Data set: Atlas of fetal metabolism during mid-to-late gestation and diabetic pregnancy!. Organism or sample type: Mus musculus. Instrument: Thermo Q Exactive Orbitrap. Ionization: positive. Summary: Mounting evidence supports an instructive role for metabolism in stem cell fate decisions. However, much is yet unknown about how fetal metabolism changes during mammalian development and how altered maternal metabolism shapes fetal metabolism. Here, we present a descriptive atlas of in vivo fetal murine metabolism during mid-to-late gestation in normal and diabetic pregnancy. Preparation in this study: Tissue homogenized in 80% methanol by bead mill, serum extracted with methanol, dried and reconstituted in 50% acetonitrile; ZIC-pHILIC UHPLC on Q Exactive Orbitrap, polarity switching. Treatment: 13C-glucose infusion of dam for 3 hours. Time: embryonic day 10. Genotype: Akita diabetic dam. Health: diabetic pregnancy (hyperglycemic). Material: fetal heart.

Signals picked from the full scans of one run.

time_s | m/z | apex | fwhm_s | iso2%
299 | 209.0693 | 4.3e4 | 82 | -
299 | 172.0408 | 4.2e4 | 16 | -
299 | 150.0669 | 4.0e4 | 26 | -
299 | 216.0871 | 3.8e4 | 41 | -
299 | 134.1026 | 3.7e4 | 25 | -
299 | 747.2722 | 3.5e4 | 38 | -
299 | 284.0995 | 3.0e4 | 54 | -
299 | 248.2550 | 2.9e4 | 19 | -
299 | 249.1472 | 2.4e4 | 29 | -
299 | 164.0570 | 2.3e4 | 29 | -
299 | 434.0396 | 2.2e4 | 35 | -
302 | 118.1044 | 2.3e5 | 29 | -
302 | 361.1470 | 1.7e5 | 32 | -
302 | 118.0667 | 1.1e5 | 22 | -
302 | 151.0584 | 1.1e5 | 32 | -
302 | 193.0954 | 1.0e5 | 82 | -
302 | 176.1287 | 9.6e4 | 38 | -
302 | 140.0347 | 6.8e4 | 41 | -
302 | 250.1292 | 6.3e4 | 35 | -
302 | 134.1123 | 5.7e4 | 19 | -
302 | 286.1598 | 5.5e4 | 35 | -
302 | 283.1504 | 5.4e4 | 32 | -
302 | 249.1087 | 4.6e4 | 45 | -
302 | 102.0557 | 4.2e4 | 66 | -
302 | 184.0645 | 3.6e4 | 25 | -
302 | 226.1289 | 3.4e4 | 51 | -
302 | 134.1388 | 3.4e4 | 23 | -
302 | 491.2546 | 3.3e4 | 19 | -
302 | 388.1906 | 3.2e4 | 22 | -
302 | 320.1822 | 3.1e4 | 22 | -
302 | 134.1275 | 2.2e4 | 19 | -
302 | 84.0817 | 1.6e4 | 22 | -
305 | 189.0876 | 2.9e5 | 35 | -
305 | 227.0796 | 2.1e5 | 22 | -
305 | 213.1239 | 1.6e5 | 76 | -
305 | 218.1030 | 1.5e5 | 38 | -
305 | 118.1058 | 1.5e5 | 22 | -
305 | 223.1294 | 1.4e5 | 32 | -
305 | 187.1083 | 1.1e5 | 32 | -
305 | 150.0376 | 1.0e5 | 29 | -
